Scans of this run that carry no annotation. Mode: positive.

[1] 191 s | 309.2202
{"mz_values": [125.095, 126.054, 144.050, 151.114, 169.094, 175.114, 181.110, 182.082, 184.168, 206.151, 251.210, 266.103, 276.130, 307.170], "intensity_values": [21, 54, 22, 20, 20, 20, 29, 26, 21, 100, 68, 25, 23, 22]}

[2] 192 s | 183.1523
{"mz_values": [97.967, 107.066, 110.035, 111.046, 115.049, 123.123, 141.959, 156.138, 157.139, 162.009, 167.141, 172.070, 181.051, 183.149], "intensity_values": [14, 6, 6, 6, 6, 6, 9, 100, 14, 7, 7, 6, 26, 11]}

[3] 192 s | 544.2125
{"mz_values": [97.033, 153.055, 155.069, 181.050, 182.054, 185.080, 199.061, 275.092, 325.092, 337.104, 338.108, 343.102, 344.105, 534.290], "intensity_values": [11, 11, 11, 100, 29, 20, 11, 10, 9, 28, 9, 42, 10, 10]}

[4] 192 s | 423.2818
{"mz_values": [133.086, 149.061, 211.098, 247.086, 276.155, 406.245, 406.744, 407.252, 414.760, 415.267, 417.238, 417.744, 418.242, 421.153], "intensity_values": [16, 23, 37, 15, 17, 34, 25, 22, 71, 31, 100, 33, 15, 20]}

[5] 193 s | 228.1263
{"mz_values": [105.034, 106.036, 137.099, 139.104, 149.059, 150.064, 160.992, 161.991, 165.991, 191.106, 193.060, 197.011, 208.082, 211.100], "intensity_values": [25, 6, 2, 5, 100, 14, 3, 2, 2, 2, 3, 2, 2, 6]}

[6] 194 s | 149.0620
{"mz_values": [105.035, 107.039, 121.026, 130.011, 149.060], "intensity_values": [42, 5, 6, 6, 100]}

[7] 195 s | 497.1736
{"mz_values": [123.044, 125.060, 146.052, 151.040, 152.043, 169.048, 185.080, 275.096, 295.080, 297.148, 313.089, 314.093, 337.103, 340.708], "intensity_values": [11, 11, 7, 100, 13, 20, 18, 7, 10, 13, 31, 9, 8, 7]}

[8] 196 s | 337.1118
{"mz_values": [136.932, 146.991, 176.989, 193.090, 197.866, 253.153, 255.016, 279.050, 280.079, 294.163, 299.059, 313.216, 335.188], "intensity_values": [100, 95, 100, 90, 90, 100, 100, 71, 95, 90, 90, 90, 95]}

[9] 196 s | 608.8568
{"mz_values": [129.053, 195.122, 331.178, 394.207, 437.229, 589.848, 597.858, 598.364, 598.858, 600.333, 600.839, 601.338, 606.373, 606.872], "intensity_values": [34, 31, 32, 34, 32, 34, 86, 69, 69, 84, 87, 30, 87, 100]}

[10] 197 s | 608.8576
{"mz_values": [133.085, 177.112, 331.192, 357.163, 589.348, 597.854, 598.354, 598.868, 599.363, 600.334, 600.836, 601.339, 606.370, 606.870], "intensity_values": [44, 21, 20, 19, 21, 48, 33, 21, 19, 93, 39, 36, 92, 100]}

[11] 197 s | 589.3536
{"mz_values": [97.068, 133.085, 211.072, 239.150, 277.102, 283.085, 283.173, 311.186, 416.233, 427.109, 457.082, 487.087, 586.814, 587.346], "intensity_values": [34, 64, 34, 44, 47, 44, 43, 36, 39, 54, 37, 36, 100, 46]}

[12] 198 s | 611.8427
{"mz_values": [136.077, 261.127, 299.138, 299.169, 437.233, 564.796, 600.323, 600.845, 601.337, 608.318, 608.848, 608.950, 609.357, 609.676], "intensity_values": [15, 24, 14, 14, 19, 16, 45, 47, 17, 20, 100, 15, 67, 15]}

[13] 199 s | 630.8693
{"mz_values": [133.087, 349.185, 393.205, 437.241, 609.302, 619.863, 620.378, 620.864, 622.345, 622.845, 623.357, 628.387, 628.888, 630.860], "intensity_values": [12, 16, 13, 19, 10, 14, 24, 12, 12, 35, 13, 29, 38, 100]}

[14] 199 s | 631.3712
{"mz_values": [133.085, 243.119, 261.132, 300.209, 393.207, 481.258, 619.865, 620.370, 622.349, 622.844, 623.352, 628.383, 628.884, 629.378], "intensity_values": [26, 28, 18, 18, 29, 23, 66, 35, 100, 29, 41, 99, 79, 31]}

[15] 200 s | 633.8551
{"mz_values": [347.183, 349.184, 437.289, 481.259, 500.081, 558.196, 622.347, 622.852, 623.352, 623.848, 630.326, 630.860, 631.362, 631.859], "intensity_values": [11, 14, 11, 12, 13, 11, 55, 27, 20, 17, 36, 100, 61, 86]}

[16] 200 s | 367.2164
{"mz_values": [148.051, 157.079, 183.041, 243.097, 251.128, 252.056, 278.116, 292.158, 293.142, 309.170, 349.202, 365.135, 365.195, 367.211], "intensity_values": [11, 8, 9, 8, 10, 10, 10, 10, 12, 20, 9, 100, 12, 48]}

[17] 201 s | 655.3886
{"mz_values": [205.049, 305.159, 338.103, 393.212, 394.116, 600.807, 630.293, 644.364, 644.867, 652.337, 652.876, 653.223, 653.372, 653.882], "intensity_values": [12, 12, 10, 13, 9, 12, 10, 31, 24, 26, 38, 16, 100, 41]}

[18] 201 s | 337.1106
{"mz_values": [108.996, 137.062, 156.134, 170.052, 177.092, 181.059, 241.052, 263.083, 281.141, 293.151, 303.202, 313.128, 315.084, 335.178], "intensity_values": [83, 67, 77, 70, 87, 67, 73, 67, 80, 77, 73, 73, 77, 100]}

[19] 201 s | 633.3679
{"mz_values": [133.086, 272.165, 323.153, 338.199, 365.139, 572.133, 578.375, 618.400, 622.347, 623.339, 630.862, 631.316, 631.361, 633.365], "intensity_values": [25, 9, 7, 7, 11, 7, 8, 8, 13, 8, 33, 11, 28, 100]}

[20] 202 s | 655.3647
{"mz_values": [133.086, 177.047, 261.137, 305.150, 331.175, 349.180, 525.281, 644.356, 644.863, 645.372, 652.335, 652.403, 652.872, 653.373], "intensity_values": [7, 6, 7, 10, 8, 9, 7, 29, 10, 7, 7, 8, 100, 58]}

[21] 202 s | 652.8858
{"mz_values": [133.087, 338.108, 437.238, 481.269, 526.284, 569.317, 641.879, 642.381, 642.892, 644.364, 644.866, 650.396, 650.897, 651.203], "intensity_values": [26, 24, 24, 22, 22, 23, 31, 31, 30, 42, 46, 90, 100, 22]}

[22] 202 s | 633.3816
{"mz_values": [175.158, 195.109, 289.147, 309.184, 365.141, 366.165, 375.214, 443.275, 567.838, 579.308, 580.336, 622.343, 624.869, 630.855], "intensity_values": [41, 42, 41, 41, 93, 46, 46, 44, 41, 41, 42, 41, 42, 100]}

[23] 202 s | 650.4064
{"mz_values": [113.058, 133.087, 243.122, 305.159, 337.105, 338.107, 345.865, 349.180, 525.289, 641.884, 642.378, 644.370, 645.360, 650.399], "intensity_values": [16, 19, 14, 14, 19, 11, 11, 14, 13, 47, 33, 40, 15, 100]}

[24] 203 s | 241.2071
{"mz_values": [95.084, 115.002, 125.121, 146.071, 164.075, 185.928, 186.064, 218.094, 220.090, 223.134, 226.147, 239.084, 239.170, 241.203], "intensity_values": [4, 3, 3, 4, 4, 3, 3, 5, 5, 4, 3, 5, 3, 100]}

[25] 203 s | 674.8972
{"mz_values": [133.087, 177.115, 349.183, 365.132, 393.208, 437.230, 525.291, 663.895, 664.398, 666.377, 666.881, 667.385, 672.406, 672.914], "intensity_values": [52, 33, 42, 56, 65, 42, 40, 75, 76, 67, 34, 47, 100, 83]}

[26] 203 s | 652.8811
{"mz_values": [91.050, 133.084, 239.153, 337.104, 338.102, 437.242, 558.323, 641.887, 644.367, 644.859, 645.375, 650.405, 650.903, 652.874], "intensity_values": [21, 47, 22, 62, 24, 37, 32, 47, 43, 28, 45, 39, 64, 100]}

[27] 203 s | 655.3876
{"mz_values": [112.085, 133.085, 157.084, 221.137, 338.102, 339.176, 481.262, 644.358, 644.862, 645.372, 652.332, 652.871, 653.371, 653.882], "intensity_values": [24, 56, 34, 30, 32, 26, 33, 31, 25, 25, 31, 100, 91, 87]}

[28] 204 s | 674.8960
{"mz_values": [177.111, 261.130, 305.156, 365.138, 437.235, 481.257, 609.315, 663.897, 664.395, 664.900, 666.375, 666.868, 672.411, 672.909], "intensity_values": [15, 14, 13, 18, 31, 18, 13, 24, 24, 28, 48, 21, 100, 87]}

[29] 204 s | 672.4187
{"mz_values": [133.086, 177.111, 343.103, 349.182, 393.213, 437.233, 481.257, 569.306, 663.889, 664.398, 664.893, 666.372, 666.878, 672.410], "intensity_values": [34, 20, 20, 23, 26, 25, 25, 25, 26, 39, 35, 53, 31, 100]}

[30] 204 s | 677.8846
{"mz_values": [261.132, 337.104, 365.136, 366.143, 367.206, 388.034, 526.293, 666.361, 667.878, 673.878, 674.346, 674.882, 675.385, 675.889], "intensity_values": [17, 30, 52, 14, 16, 13, 14, 24, 18, 17, 17, 86, 100, 22]}

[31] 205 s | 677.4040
{"mz_values": [133.084, 143.074, 181.048, 261.130, 316.186, 337.102, 349.189, 365.135, 525.294, 581.962, 591.314, 674.885, 675.398, 675.883], "intensity_values": [20, 20, 29, 20, 21, 39, 21, 93, 40, 20, 21, 100, 82, 28]}

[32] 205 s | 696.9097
{"mz_values": [133.085, 349.182, 437.235, 482.257, 525.297, 677.892, 685.911, 686.417, 686.912, 688.391, 688.884, 694.419, 694.925, 696.901], "intensity_values": [10, 10, 14, 11, 14, 10, 12, 22, 16, 13, 14, 41, 54, 100]}

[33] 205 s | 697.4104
{"mz_values": [109.064, 133.085, 211.133, 438.234, 569.325, 685.910, 686.406, 687.414, 688.889, 689.384, 694.424, 694.921, 695.422, 697.401], "intensity_values": [14, 20, 12, 13, 15, 18, 12, 24, 13, 14, 67, 76, 25, 100]}

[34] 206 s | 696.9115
{"mz_values": [133.085, 201.113, 209.113, 349.185, 382.089, 393.204, 437.230, 456.529, 685.913, 686.415, 688.379, 688.883, 694.424, 694.922], "intensity_values": [69, 27, 23, 19, 19, 19, 38, 19, 19, 23, 35, 28, 100, 64]}

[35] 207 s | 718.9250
{"mz_values": [133.087, 181.052, 187.142, 343.094, 349.178, 435.212, 613.361, 707.919, 708.424, 708.934, 710.400, 710.896, 716.435, 716.935], "intensity_values": [15, 26, 16, 13, 12, 14, 13, 43, 53, 22, 30, 17, 100, 89]}

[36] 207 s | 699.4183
{"mz_values": [133.086, 141.052, 294.037, 415.252, 437.232, 481.265, 655.620, 688.396, 696.223, 696.388, 696.895, 697.244, 697.401, 697.911], "intensity_values": [59, 22, 23, 26, 29, 31, 23, 37, 26, 35, 100, 92, 95, 33]}

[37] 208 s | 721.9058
{"mz_values": [217.167, 345.106, 394.207, 525.286, 569.306, 670.610, 681.372, 700.230, 710.902, 711.402, 718.387, 718.911, 719.413, 719.914], "intensity_values": [9, 9, 10, 10, 11, 11, 10, 10, 19, 12, 26, 98, 100, 31]}

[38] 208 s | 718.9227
{"mz_values": [133.088, 155.073, 181.053, 337.100, 343.106, 349.184, 466.554, 708.925, 710.397, 710.895, 711.894, 716.436, 716.945, 718.917], "intensity_values": [17, 17, 59, 14, 33, 15, 13, 14, 16, 19, 14, 100, 57, 92]}

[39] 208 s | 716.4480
{"mz_values": [129.104, 181.050, 200.135, 201.121, 214.157, 337.125, 373.182, 374.184, 445.312, 481.265, 526.301, 613.363, 707.907, 710.411], "intensity_values": [58, 100, 60, 42, 68, 40, 57, 57, 40, 48, 51, 40, 83, 54]}

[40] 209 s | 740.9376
{"mz_values": [134.092, 144.069, 349.189, 437.231, 600.302, 619.358, 730.440, 730.938, 732.423, 738.453, 738.943, 739.233, 739.322, 740.928], "intensity_values": [8, 9, 13, 12, 8, 8, 19, 10, 9, 45, 38, 13, 9, 100]}

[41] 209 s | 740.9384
{"mz_values": [133.086, 305.150, 437.234, 525.285, 526.282, 729.942, 730.428, 730.934, 731.442, 732.411, 738.450, 738.950, 739.224, 739.370], "intensity_values": [16, 11, 8, 13, 9, 23, 14, 10, 9, 9, 100, 50, 9, 10]}

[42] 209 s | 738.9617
{"mz_values": [151.039, 173.073, 177.113, 243.119, 324.172, 334.193, 371.227, 419.232, 437.234, 481.262, 598.141, 729.937, 730.937, 732.904], "intensity_values": [56, 58, 84, 53, 62, 62, 67, 64, 56, 80, 67, 100, 80, 98]}

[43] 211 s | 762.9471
{"mz_values": [133.085, 243.118, 306.159, 336.198, 393.201, 437.235, 549.302, 728.058, 748.820, 752.454, 756.423, 760.365, 760.466, 760.961], "intensity_values": [84, 19, 23, 18, 30, 23, 18, 19, 20, 24, 30, 33, 92, 100]}

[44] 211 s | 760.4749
{"mz_values": [131.089, 133.087, 155.062, 181.049, 182.057, 205.080, 343.106, 344.104, 357.199, 401.157, 437.238, 525.291, 569.310, 757.422], "intensity_values": [77, 74, 74, 81, 66, 74, 98, 72, 81, 66, 77, 70, 100, 87]}

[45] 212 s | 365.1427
{"mz_values": [149.020, 189.094, 215.127, 233.109, 322.125, 363.172, 363.212], "intensity_values": [46, 59, 54, 57, 51, 35, 100]}

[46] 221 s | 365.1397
{"mz_values": [125.098, 153.091, 195.101, 196.111, 247.088, 265.135, 265.971, 277.119, 282.183, 304.197, 345.231, 363.182, 363.215, 365.136], "intensity_values": [6, 5, 11, 5, 5, 5, 5, 5, 5, 6, 5, 9, 7, 100]}

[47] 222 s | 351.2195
{"mz_values": [129.068, 195.105, 209.116, 214.996, 228.074, 267.107, 287.026, 310.117, 318.180, 331.122, 334.169, 349.199, 351.215], "intensity_values": [6, 6, 6, 6, 8, 6, 6, 6, 8, 6, 5, 16, 100]}

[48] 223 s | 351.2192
{"mz_values": [159.067, 166.024, 183.063, 192.070, 211.130, 216.026, 219.953, 249.924, 258.102, 283.092, 322.011, 331.245, 349.163, 349.200], "intensity_values": [22, 22, 23, 23, 22, 25, 33, 25, 23, 26, 22, 22, 18, 100]}

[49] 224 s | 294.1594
{"mz_values": [111.007, 133.048, 157.020, 157.050, 158.053, 185.046, 198.112, 203.092, 204.092, 209.113, 213.080, 231.177, 232.924, 277.165], "intensity_values": [12, 12, 6, 100, 15, 12, 5, 48, 6, 7, 6, 6, 9, 8]}

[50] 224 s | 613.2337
{"mz_values": [93.071, 109.015, 164.924, 247.069, 267.126, 299.111, 300.111, 335.181, 337.102, 337.193, 409.242, 584.378, 602.315, 611.179], "intensity_values": [9, 8, 9, 8, 8, 100, 17, 18, 33, 8, 8, 9, 9, 11]}

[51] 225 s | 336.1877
{"mz_values": [111.117, 120.080, 131.089, 157.049, 167.920, 171.101, 256.107, 272.163, 273.168, 276.028, 290.178, 294.139, 317.220, 336.192], "intensity_values": [31, 100, 30, 44, 37, 29, 36, 47, 53, 33, 73, 33, 37, 54]}

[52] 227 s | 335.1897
{"mz_values": [149.056, 195.104, 197.953, 233.067, 243.172, 265.106, 273.103, 285.052, 302.186, 333.164, 333.211], "intensity_values": [92, 84, 84, 100, 88, 76, 92, 76, 76, 68, 68]}

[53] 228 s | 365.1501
{"mz_values": [137.134, 199.076, 225.036, 237.035, 243.119, 275.081, 281.028, 303.099, 319.138, 359.237, 363.176, 363.211], "intensity_values": [67, 83, 73, 70, 67, 70, 67, 67, 70, 73, 100, 73]}

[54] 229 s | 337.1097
{"mz_values": [105.034, 131.073, 132.968, 136.072, 175.158, 223.081, 231.016, 279.060, 297.068, 317.216, 321.721, 335.180, 335.216, 337.106], "intensity_values": [10, 6, 5, 6, 6, 6, 6, 6, 16, 6, 6, 9, 9, 100]}

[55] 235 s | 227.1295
{"mz_values": [99.043, 118.944, 123.084, 135.943, 141.953, 144.000, 165.129, 176.062, 181.094, 186.050, 186.960, 187.031, 188.027, 204.968], "intensity_values": [100, 40, 40, 43, 38, 40, 40, 41, 40, 43, 88, 52, 43, 38]}

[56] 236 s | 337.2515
{"mz_values": [115.056, 124.039, 126.053, 178.121, 195.071, 234.184, 238.093, 250.179, 252.202, 275.094, 276.071, 279.239, 335.187, 335.224], "intensity_values": [44, 44, 62, 44, 67, 73, 42, 42, 49, 60, 47, 100, 44, 53]}

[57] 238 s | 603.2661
{"mz_values": [161.127, 163.043, 261.110, 276.170, 297.017, 319.198, 365.137, 366.136, 373.241, 388.755, 415.252, 586.345, 601.228, 601.379], "intensity_values": [7, 6, 32, 7, 6, 6, 100, 22, 6, 7, 6, 7, 6, 6]}

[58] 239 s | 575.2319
{"mz_values": [109.069, 122.111, 159.029, 261.110, 262.111, 276.077, 297.178, 309.162, 337.105, 338.107, 339.112, 358.076, 370.278, 533.307], "intensity_values": [8, 7, 7, 26, 11, 8, 8, 8, 100, 28, 9, 11, 8, 8]}

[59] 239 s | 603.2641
{"mz_values": [151.075, 165.014, 239.130, 261.109, 314.678, 323.066, 327.229, 365.137, 366.138, 387.148, 403.235, 409.129, 430.274, 584.853], "intensity_values": [7, 8, 7, 18, 7, 8, 8, 100, 34, 8, 7, 9, 8, 8]}

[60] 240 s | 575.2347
{"mz_values": [199.180, 209.049, 217.929, 244.190, 257.135, 261.108, 335.177, 337.105, 338.105, 409.266, 471.250, 475.056, 505.302, 511.281], "intensity_values": [9, 9, 12, 9, 11, 28, 9, 100, 26, 10, 9, 10, 10, 9]}

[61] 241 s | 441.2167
{"mz_values": [143.107, 175.136, 214.122, 233.180, 257.138, 261.104, 265.161, 273.125, 325.254, 373.030, 400.276, 404.178, 425.309, 438.171], "intensity_values": [55, 100, 53, 47, 50, 58, 63, 66, 63, 50, 50, 53, 84, 66]}

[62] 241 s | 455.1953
{"mz_values": [105.035, 111.079, 124.076, 133.079, 261.106, 265.054, 269.083, 381.254, 414.155, 448.220, 453.179, 453.219, 453.272, 455.189], "intensity_values": [5, 5, 6, 5, 12, 5, 5, 6, 5, 5, 7, 8, 6, 100]}

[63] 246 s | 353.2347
{"mz_values": [133.088, 159.117, 208.145, 259.208, 269.197, 278.219, 289.124, 319.202, 324.323, 333.154, 335.219, 342.785, 351.219, 353.230], "intensity_values": [4, 4, 4, 5, 5, 7, 5, 4, 5, 5, 4, 4, 12, 100]}

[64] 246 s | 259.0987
{"mz_values": [109.102, 115.052, 125.092, 135.119, 179.109, 245.051], "intensity_values": [61, 66, 53, 100, 50, 71]}

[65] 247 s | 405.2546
{"mz_values": [121.039, 125.096, 171.103, 189.111, 203.184, 217.145, 218.149, 227.127, 245.138, 369.228, 370.231, 387.238, 388.241, 403.235], "intensity_values": [6, 13, 15, 20, 6, 15, 6, 13, 45, 32, 12, 100, 32, 9]}

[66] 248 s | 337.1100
{"mz_values": [107.084, 127.077, 137.095, 150.063, 235.004, 276.097, 277.069, 289.182, 301.102, 312.018, 321.171, 335.216], "intensity_values": [71, 65, 71, 68, 71, 65, 65, 61, 81, 61, 48, 100]}

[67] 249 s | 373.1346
{"mz_values": [153.018, 154.020, 163.076, 165.054, 181.008, 270.053, 287.090, 299.046, 300.061, 315.087, 327.048, 328.052, 343.085, 344.084], "intensity_values": [72, 27, 100, 30, 34, 22, 37, 48, 23, 34, 48, 42, 87, 30]}

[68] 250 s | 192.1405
{"mz_values": [92.057, 100.077, 105.032, 105.070, 119.049, 120.054, 131.001, 133.099, 145.814, 147.118, 166.983, 168.031, 192.138], "intensity_values": [4, 6, 9, 4, 41, 8, 4, 3, 4, 4, 4, 4, 100]}

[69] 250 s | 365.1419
{"mz_values": [127.075, 141.092, 155.112, 175.103, 226.111, 243.104, 265.144, 270.225, 309.071, 348.191, 359.101, 363.222], "intensity_values": [89, 81, 81, 78, 85, 56, 85, 74, 70, 100, 78, 78]}

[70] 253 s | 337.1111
{"mz_values": [151.029, 163.152, 189.125, 239.131, 275.975, 282.082, 291.248, 317.056, 335.148, 335.182, 335.217], "intensity_values": [53, 72, 53, 61, 58, 53, 58, 67, 61, 47, 100]}

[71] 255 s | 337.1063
{"mz_values": [125.001, 179.005, 185.111, 244.140, 249.114, 255.124, 259.974, 262.999, 301.219, 308.900, 321.226, 335.181, 335.223, 337.103], "intensity_values": [21, 7, 7, 8, 8, 8, 7, 9, 8, 7, 9, 12, 13, 100]}

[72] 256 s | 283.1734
{"mz_values": [95.083, 98.980, 106.997, 107.049, 111.042, 111.079, 121.069, 145.071, 147.082, 175.157, 181.067, 189.131, 223.134, 235.892], "intensity_values": [10, 9, 9, 100, 9, 9, 9, 9, 19, 11, 9, 23, 9, 9]}

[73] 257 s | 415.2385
{"mz_values": [107.083, 115.051, 141.111, 143.104, 171.031, 171.099, 189.112, 215.129, 227.127, 228.131, 285.068, 331.208, 397.218, 413.252], "intensity_values": [16, 12, 15, 20, 15, 37, 22, 14, 100, 30, 15, 13, 40, 13]}

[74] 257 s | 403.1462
{"mz_values": [165.052, 200.048, 255.064, 271.065, 284.069, 287.055, 299.051, 300.060, 315.052, 327.047, 327.085, 329.068, 341.063, 343.038], "intensity_values": [60, 51, 69, 67, 56, 49, 56, 64, 56, 93, 100, 64, 64, 58]}

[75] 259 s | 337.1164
{"mz_values": [91.057, 110.073, 113.094, 125.041, 155.095, 156.074, 163.068, 176.062, 219.084, 221.176, 258.079, 277.059, 277.205, 303.210], "intensity_values": [57, 71, 60, 60, 60, 100, 57, 60, 66, 60, 57, 66, 57, 60]}

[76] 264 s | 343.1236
{"mz_values": [105.033, 133.066, 135.043, 153.018, 163.075, 181.014, 183.085, 199.026, 242.055, 270.052, 284.065, 285.077, 313.071, 328.095], "intensity_values": [31, 28, 25, 100, 57, 30, 15, 32, 16, 16, 23, 65, 74, 22]}

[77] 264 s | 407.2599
{"mz_values": [101.061, 109.104, 121.037, 122.036, 123.121, 139.049, 173.096, 217.146, 240.169, 251.202, 261.129, 344.156, 389.179, 407.254], "intensity_values": [6, 6, 10, 6, 6, 14, 7, 6, 6, 6, 6, 7, 7, 100]}

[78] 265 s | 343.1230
{"mz_values": [105.032, 125.024, 135.044, 153.021, 154.020, 163.075, 181.015, 199.033, 215.063, 225.051, 285.073, 313.070, 328.090, 343.119], "intensity_values": [5, 2, 2, 7, 2, 13, 4, 2, 2, 2, 3, 5, 4, 100]}

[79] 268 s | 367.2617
{"mz_values": [135.114, 147.046, 147.118, 155.082, 221.152, 243.095, 257.196, 258.195, 289.148, 303.224, 307.929, 311.123, 343.868, 365.136], "intensity_values": [4, 5, 4, 5, 4, 7, 5, 5, 6, 5, 5, 5, 5, 100]}

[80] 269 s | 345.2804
{"mz_values": [120.063, 163.075, 226.217, 227.220, 228.220, 240.232, 299.267, 328.245, 343.302, 345.275], "intensity_values": [1, 10, 100, 18, 3, 1, 1, 1, 1, 36]}

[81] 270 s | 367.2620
{"mz_values": [137.130, 141.114, 147.116, 149.047, 165.065, 208.151, 245.148, 261.110, 277.150, 307.103, 326.116, 348.255, 365.136, 367.258], "intensity_values": [8, 7, 7, 7, 7, 7, 7, 8, 7, 7, 8, 13, 100, 32]}

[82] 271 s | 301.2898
{"mz_values": [87.968, 123.119, 153.125, 183.176, 189.100, 238.139, 240.232, 241.237, 242.240, 251.214, 254.249, 258.243, 278.128, 283.092], "intensity_values": [3, 3, 3, 3, 3, 3, 100, 17, 3, 3, 4, 3, 4, 3]}

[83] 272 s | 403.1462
{"mz_values": [178.060, 227.074, 245.045, 281.045, 284.065, 285.035, 297.078, 315.050, 316.045, 325.072, 330.073, 342.070, 353.063, 354.070], "intensity_values": [46, 47, 59, 58, 53, 66, 45, 100, 41, 52, 69, 46, 43, 45]}

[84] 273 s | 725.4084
{"mz_values": [133.095, 178.126, 211.134, 240.235, 262.213, 288.169, 305.256, 307.271, 323.266, 324.270, 361.112, 365.276, 417.216, 425.117], "intensity_values": [7, 3, 4, 5, 7, 4, 4, 5, 100, 27, 4, 10, 4, 5]}

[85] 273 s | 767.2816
{"mz_values": [126.052, 240.234, 306.149, 307.270, 355.268, 365.137, 365.276, 366.135, 366.282, 367.284, 399.249, 425.122, 469.153, 539.671], "intensity_values": [13, 21, 6, 8, 6, 51, 100, 17, 33, 7, 7, 13, 7, 6]}

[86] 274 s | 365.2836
{"mz_values": [126.051, 183.178, 240.231, 241.234, 262.212, 290.902, 307.270, 329.214, 332.679, 362.272, 362.767, 363.218, 363.258, 363.780], "intensity_values": [24, 28, 100, 26, 67, 17, 96, 17, 16, 27, 22, 22, 50, 24]}

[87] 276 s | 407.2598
{"mz_values": [107.087, 121.041, 139.054, 163.073, 241.073, 266.113, 286.033, 287.141, 332.911, 339.249, 387.248, 391.260, 405.146, 405.253], "intensity_values": [54, 60, 57, 57, 63, 71, 54, 49, 54, 54, 46, 57, 54, 100]}

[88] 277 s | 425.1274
{"mz_values": [123.082, 156.074, 227.066, 241.050, 261.152, 265.131, 332.113, 365.181, 383.182, 395.074, 396.097, 409.346, 410.096, 423.230], "intensity_values": [17, 14, 14, 18, 15, 14, 14, 16, 14, 49, 14, 17, 100, 28]}

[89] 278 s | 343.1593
{"mz_values": [105.033, 106.038, 109.102, 163.075, 164.079, 172.054, 181.011, 189.073, 191.109, 240.231, 241.237, 285.083, 307.218, 341.259], "intensity_values": [7, 5, 5, 27, 9, 6, 5, 5, 5, 100, 26, 6, 5, 5]}

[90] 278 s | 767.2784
{"mz_values": [95.084, 365.137, 366.139, 367.139, 395.076, 401.078, 414.252, 425.118, 426.124, 508.296, 514.193, 557.984, 560.349, 666.004], "intensity_values": [6, 100, 41, 9, 23, 7, 6, 66, 31, 6, 7, 6, 7, 7]}

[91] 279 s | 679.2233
{"mz_values": [118.041, 178.120, 322.200, 335.218, 337.102, 364.027, 365.102, 366.102, 377.177, 392.177, 403.215, 517.372, 545.822, 574.786], "intensity_values": [8, 9, 10, 19, 100, 9, 55, 13, 9, 10, 9, 8, 9, 10]}

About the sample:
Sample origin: Homo sapiens
Acquired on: maXis
Study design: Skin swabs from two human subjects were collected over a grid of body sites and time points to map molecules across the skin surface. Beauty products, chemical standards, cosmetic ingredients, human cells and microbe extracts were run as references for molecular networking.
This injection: material: skin swab
Study: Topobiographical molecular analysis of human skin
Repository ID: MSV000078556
